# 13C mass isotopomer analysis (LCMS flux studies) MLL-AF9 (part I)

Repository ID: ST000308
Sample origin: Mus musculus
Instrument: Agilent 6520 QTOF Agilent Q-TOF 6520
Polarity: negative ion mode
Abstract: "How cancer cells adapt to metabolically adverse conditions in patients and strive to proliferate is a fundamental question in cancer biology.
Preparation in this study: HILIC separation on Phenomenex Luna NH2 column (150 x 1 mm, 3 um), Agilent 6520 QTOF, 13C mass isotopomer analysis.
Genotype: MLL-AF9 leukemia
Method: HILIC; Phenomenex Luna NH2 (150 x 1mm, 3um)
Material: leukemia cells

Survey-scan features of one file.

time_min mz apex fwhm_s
2.28 321.074 2.3e4 7
2.28 642.590 2.2e4 20
2.28 635.207 2.2e4 9
2.28 666.596 2.0e4 13
2.28 233.153 1.5e4 5
2.28 515.149 1.2e4 8
2.28 395.092 1.1e4 6
2.28 705.547 6.8e3 16
2.28 640.580 5.8e3 18
2.30 467.312 2.5e4 21
2.30 599.230 1.3e4 12
2.30 469.311 8.7e3 39
2.30 359.115 7.5e3 10
2.30 479.172 7.4e3 8
2.30 453.320 6.5e3 4
2.31 405.154 8.0e4 8
2.31 285.097 2.0e4 9
2.31 501.098 1.2e4 8
2.31 465.298 1.2e4 6
2.31 399.052 1.0e4 4
2.31 525.140 1.0e4 5
2.31 271.152 9.3e3 5
2.31 425.302 8.2e3 16
2.31 579.077 6.0e3 6
2.33 556.320 8.3e4 5
2.33 519.109 4.4e4 6
2.33 528.287 3.1e4 5
2.33 271.100 2.1e4 6
2.33 235.180 2.0e4 6
2.33 506.324 1.8e4 6
2.33 325.034 1.1e4 6
2.33 478.295 7.7e3 6
2.33 602.320 7.6e3 5
2.33 707.632 6.7e3 7
2.35 530.301 2.9e5 6
2.35 554.345 2.0e5 5
2.35 480.308 7.1e4 6
2.35 580.359 4.5e4 5
2.35 542.339 2.4e4 7
2.35 552.330 1.8e4 5
2.35 255.232 1.7e4 7
2.35 566.380 1.5e4 5
2.35 502.270 1.4e4 6
2.35 1025.636 1.1e4 5
2.35 526.316 1.0e4 5
2.35 492.346 7.5e3 7
2.35 391.287 6.9e3 5
2.36 558.331 1.7e5 7
2.36 582.376 9.6e4 6
2.36 540.364 4.8e4 5
2.36 508.339 3.3e4 7
2.36 466.328 2.3e4 7
2.36 1053.665 1.0e4 5
2.36 134.046 6.7e3 8
2.38 516.321 8.0e4 7
2.38 388.154 2.0e4 8
2.40 332.058 2.3e4 7
2.41 277.059 8.4e3 9
2.43 782.510 1.2e4 14
2.43 742.534 7.1e3 27
2.45 808.529 7.8e3 22
2.45 818.624 6.7e3 16
2.45 844.628 6.0e3 36
2.48 700.527 2.0e4 31
2.50 842.626 8.9e3 35
2.51 726.542 7.7e3 83
2.51 847.650 6.1e3 49
2.53 750.543 2.1e4 32
2.53 770.482 6.8e3 20
2.53 111.019 5.9e3 14
2.56 421.306 2.4e4 15
2.56 421.224 1.8e4 6
2.58 445.351 9.2e3 16
2.58 768.548 5.8e3 30
2.63 248.972 3.9e4 45
2.65 293.178 2.6e4 6
2.66 865.503 4.1e4 8
2.68 810.538 1.0e4 29
2.70 465.303 2.7e4 8
2.70 710.454 7.2e3 21
2.73 265.146 5.6e4 7
2.73 339.198 4.6e4 8
2.73 429.078 1.7e4 6
2.73 841.501 7.2e3 9
2.76 736.472 9.2e3 33
2.78 325.183 7.9e4 8
2.78 791.487 5.4e4 9
2.78 524.276 6.2e3 10
2.80 843.518 7.7e3 13
2.80 183.011 6.4e3 12
2.81 500.277 2.7e4 9
2.83 311.168 8.2e4 9
2.83 817.502 3.7e4 10
2.83 659.562 5.8e3 30
2.85 460.283 7.3e3 9
2.86 462.298 5.6e4 10
2.86 476.278 1.6e4 9
2.88 767.488 7.7e3 11
2.90 436.283 2.2e5 10
2.90 478.293 5.7e4 10
2.90 279.038 4.2e4 24
2.90 297.152 2.9e4 8
2.90 243.061 1.6e4 25
2.90 494.244 7.2e3 11
2.91 917.600 6.5e3 8
2.93 717.471 3.4e4 10
2.95 480.309 3.1e5 11
2.95 452.277 1.1e5 10
2.95 464.313 6.8e4 12
2.95 743.487 3.2e4 11
2.95 450.271 1.2e4 7
2.96 538.267 1.1e4 14
2.98 438.297 4.2e4 13
2.98 769.506 1.8e4 16
3.01 793.502 3.1e4 18
3.01 209.084 1.5e4 10
3.05 819.518 1.0e5 13
3.06 466.328 1.2e4 8
3.08 327.234 6.0e3 13
3.15 795.517 1.5e4 24
3.16 307.262 6.8e3 9
3.20 307.264 7.2e3 13
3.21 303.232 1.5e4 12
3.21 796.529 8.2e3 25
3.21 207.138 8.1e3 12
3.23 363.325 7.0e3 13
3.25 281.247 7.2e4 12
3.25 719.486 2.9e4 17
3.25 822.572 1.1e4 82
3.25 379.251 8.6e3 13
3.25 319.239 7.0e3 13
3.26 283.264 9.8e5 13
3.26 745.502 9.6e4 17
3.28 279.232 1.2e4 13
3.28 373.293 6.7e3 15
3.30 269.247 1.4e4 13
3.30 311.294 1.2e4 14
3.33 255.232 5.2e5 13
3.33 797.533 1.0e4 24
3.35 771.517 5.1e4 18
3.38 253.216 1.7e4 13
3.38 449.339 1.3e4 42
3.43 241.216 1.1e4 16
3.43 365.340 1.1e4 18
3.46 511.302 1.1e4 16
3.46 473.383 7.7e3 33
3.48 712.469 1.0e4 30
3.50 227.200 2.6e4 17
3.50 353.047 6.0e3 14
3.51 509.287 1.6e4 16
3.58 217.038 1.1e5 61
3.58 219.035 3.9e4 58
3.60 483.271 1.4e4 17
3.61 740.485 1.4e4 33
3.63 762.527 1.1e4 31
3.65 213.184 6.0e3 19
3.66 738.485 3.3e4 32
3.66 823.576 6.2e3 87
3.66 218.042 5.8e3 63
3.70 243.159 1.3e4 19
3.71 788.541 1.2e4 45
3.78 199.169 6.6e3 20
3.80 764.501 3.6e4 47
3.83 719.485 1.2e4 24
3.85 130.086 1.8e5 35
3.91 748.520 9.7e3 35
3.95 329.151 7.4e3 20
3.96 747.517 2.2e4 34
4.00 773.533 4.2e4 33
4.01 293.175 3.4e4 23
4.06 171.138 7.9e3 53
4.30 157.122 3.0e4 27
4.31 790.517 1.3e4 63
4.35 600.233 6.6e3 70
4.36 525.142 6.9e3 47
4.36 792.516 5.9e3 65
4.38 405.154 4.2e4 66
4.46 599.230 1.3e4 71
4.48 465.167 2.1e4 62
4.48 74.007 6.6e3 27
4.48 407.155 6.0e3 65
4.50 285.097 9.1e3 69
4.51 289.100 4.1e4 29
4.51 369.066 1.1e4 28
4.53 192.048 2.0e5 28
4.53 333.090 1.7e5 29
4.63 143.106 7.2e3 33
4.65 116.071 1.5e4 39
4.70 491.339 6.1e3 36
4.71 164.070 4.5e4 23
4.95 203.081 1.6e4 20
4.98 883.534 3.7e4 35
4.98 599.318 2.7e4 38
4.98 858.521 2.1e4 33
5.03 597.303 1.0e4 40
5.05 857.518 4.3e4 33
5.05 884.537 2.0e4 33
5.10 747.518 1.2e5 36
5.15 182.012 1.2e4 36
5.15 148.043 9.1e3 30
5.16 834.522 3.5e4 41
5.16 762.578 1.2e4 38
5.20 807.502 5.1e4 39
5.20 571.287 7.7e3 47
5.23 833.518 7.3e4 41
5.23 738.539 3.3e4 45
5.23 761.577 2.4e4 38
5.23 125.017 1.2e4 26
5.23 228.080 7.9e3 27
5.23 721.501 7.7e3 39
5.26 859.532 2.0e4 54
5.26 687.547 8.5e3 40
5.28 737.536 7.9e4 44
5.28 835.525 1.1e4 42
5.30 739.540 3.5e4 46
5.30 215.032 1.4e4 48
5.30 477.370 8.0e3 65
5.31 179.055 7.0e3 50
5.33 773.533 1.9e4 50
5.35 763.586 5.9e3 57
5.38 740.522 1.7e4 74
5.50 734.534 8.9e4 61
5.51 775.547 1.1e4 66
5.53 741.529 8.3e3 66
5.55 135.030 2.1e4 29
5.58 736.535 4.3e4 67
5.58 869.554 7.9e3 50
5.60 843.544 6.8e3 71
5.70 114.055 3.4e4 36
5.70 742.526 7.2e3 105
5.70 716.515 6.0e3 20
5.76 764.551 6.4e3 68
5.85 715.434 1.2e4 57
5.96 716.503 8.5e3 18
5.98 766.516 9.1e4 61
6.00 791.563 1.6e4 65
6.01 716.519 7.6e3 40
6.10 790.559 3.3e4 66
6.45 817.574 1.5e4 81
6.46 793.535 3.3e4 75
6.46 794.532 3.1e4 74
6.53 792.533 7.0e4 75
6.55 267.073 1.2e4 45
6.55 192.065 8.5e3 14
6.56 130.050 3.8e4 47
6.65 816.571 3.0e4 78
6.65 465.167 7.4e3 90
6.83 819.551 9.8e3 71
6.95 175.042 8.2e3 323
6.96 818.553 1.9e4 67
6.96 820.551 8.0e3 66
7.00 842.585 8.0e3 81
7.01 190.053 1.3e4 11
7.11 166.017 2.2e4 13
7.13 241.118 6.2e3 14
7.25 242.079 8.4e3 43
7.25 292.071 7.8e3 37
7.28 180.065 2.8e4 36
7.30 247.040 6.5e3 176
7.35 881.569 1.0e4 32
7.38 381.108 1.1e4 27
7.43 286.976 6.0e3 25
7.45 596.524 6.0e3 69
7.48 249.019 2.8e4 19
7.50 499.050 1.9e4 15
7.50 749.079 6.0e3 12
7.51 124.006 7.3e5 24
7.51 271.002 2.7e4 24
7.51 521.033 7.1e3 17
7.60 676.457 8.4e3 67
7.65 575.481 3.4e4 74
7.71 573.484 9.8e4 72
7.80 572.481 2.7e5 71
7.80 574.480 1.0e5 74
7.90 886.553 5.0e4 90
7.93 802.558 8.3e3 52
7.95 835.534 1.3e5 78
7.95 885.550 9.7e4 88
7.95 809.518 2.2e4 81
8.03 576.486 9.5e3 74
8.05 861.550 1.2e5 66
8.06 752.537 1.7e4 69
8.08 754.533 8.3e3 54
8.11 753.540 7.7e3 77
8.13 887.560 2.3e4 78
8.16 232.924 6.3e3 37
8.18 320.124 9.5e3 27
8.20 659.541 1.3e4 65
8.21 888.574 1.0e4 71
8.23 782.502 1.9e4 19
8.23 780.547 8.6e3 127
8.25 808.517 8.4e3 20
8.25 258.920 7.9e3 34
8.25 777.562 7.7e3 53
8.26 367.243 1.0e4 72
8.28 647.465 7.4e3 65
8.28 249.030 6.2e3 31
8.28 661.537 5.8e3 63
8.30 775.549 5.1e4 25
8.31 821.562 7.7e3 48
8.33 270.974 6.2e3 29
8.35 300.038 3.1e5 8
8.35 118.050 3.4e4 23
8.35 301.038 3.2e4 8
8.35 302.037 1.9e4 8
8.36 216.067 2.5e4 12
8.36 218.075 1.5e4 11
8.36 959.568 8.0e3 16
8.36 933.551 7.1e3 15
8.36 215.070 6.8e3 13
8.38 223.018 2.8e4 18
8.38 221.011 2.2e4 18
8.38 298.989 1.0e4 11
8.48 732.481 2.5e4 37
8.50 187.041 7.5e4 15
8.50 188.049 3.1e4 15
8.50 186.044 1.7e4 15
8.50 225.024 9.6e3 18
8.51 189.048 9.3e4 15
8.53 191.054 2.8e4 15
8.53 190.054 1.4e4 16
8.53 186.111 9.0e3 18
8.53 115.020 8.8e3 15
8.66 758.497 2.8e4 43
8.68 784.512 9.0e3 56
8.73 778.552 1.7e4 120
8.75 738.507 1.7e4 122
8.76 147.065 9.4e3 30
8.76 688.491 7.5e3 152
8.81 764.528 9.3e3 139
8.83 127.050 9.4e4 29
8.83 746.512 1.0e4 127
8.85 145.061 1.1e6 29
8.85 205.017 6.2e3 37
8.90 146.063 6.6e4 30
8.90 203.019 1.6e4 34
8.90 109.040 9.3e3 27
8.91 524.297 4.1e4 13
8.91 779.555 8.2e3 113
8.91 847.645 6.0e3 189
8.93 739.511 8.3e3 131
9.03 325.032 9.9e3 254
9.03 212.022 8.5e3 23
9.05 172.061 8.0e3 24
9.11 218.102 3.9e4 31
9.11 802.587 6.8e3 85
9.13 804.566 7.0e3 159
9.21 322.076 7.0e3 27
9.30 496.266 5.8e3 13
9.35 129.038 2.0e4 34
9.35 838.397 1.3e4 42
9.43 128.034 3.1e5 33
9.43 839.400 5.8e3 42
9.46 178.050 6.7e3 29
9.50 715.510 6.4e3 128
9.53 114.020 2.0e4 23
9.56 131.045 1.6e5 21
9.58 113.035 2.9e4 24
9.70 834.528 1.7e4 78
9.75 146.047 8.6e3 32
9.76 740.521 7.2e3 125
9.85 217.082 3.5e4 35
9.85 714.507 1.4e4 133
9.86 219.090 1.2e4 36
9.88 192.032 3.6e4 40
9.88 154.061 3.5e4 40
9.90 203.066 1.2e4 36
9.96 187.071 3.1e4 36
10.00 647.464 6.7e3 64
10.06 173.056 8.4e3 49
10.20 214.047 3.9e4 18
10.21 256.087 6.6e3 13
10.36 722.512 1.1e4 102
10.46 135.029 2.2e4 49
10.46 794.547 1.0e4 253
10.58 810.528 5.9e3 102
10.73 208.933 8.1e3 60
10.73 249.032 6.3e3 141
10.76 232.923 1.1e4 48
10.78 247.040 1.3e4 242
11.18 245.042 1.4e4 17
11.25 59.014 1.3e4 56
11.25 266.802 1.1e4 45
11.26 141.016 5.1e4 57
11.26 268.799 1.7e4 52
11.31 270.796 1.2e4 51
11.33 92.927 9.1e3 58
11.35 116.972 7.3e3 52
11.48 151.025 2.0e4 20
11.66 245.042 2.8e4 8
11.75 195.050 4.3e4 10
11.76 299.022 5.8e3 9
11.93 308.097 2.8e4 9
12.01 195.050 2.8e4 9
12.05 290.087 1.9e4 8
12.05 326.063 7.3e3 8
12.16 258.920 2.6e4 129
12.18 330.918 8.2e3 143
12.20 257.923 6.5e3 125
12.30 312.907 7.3e3 107
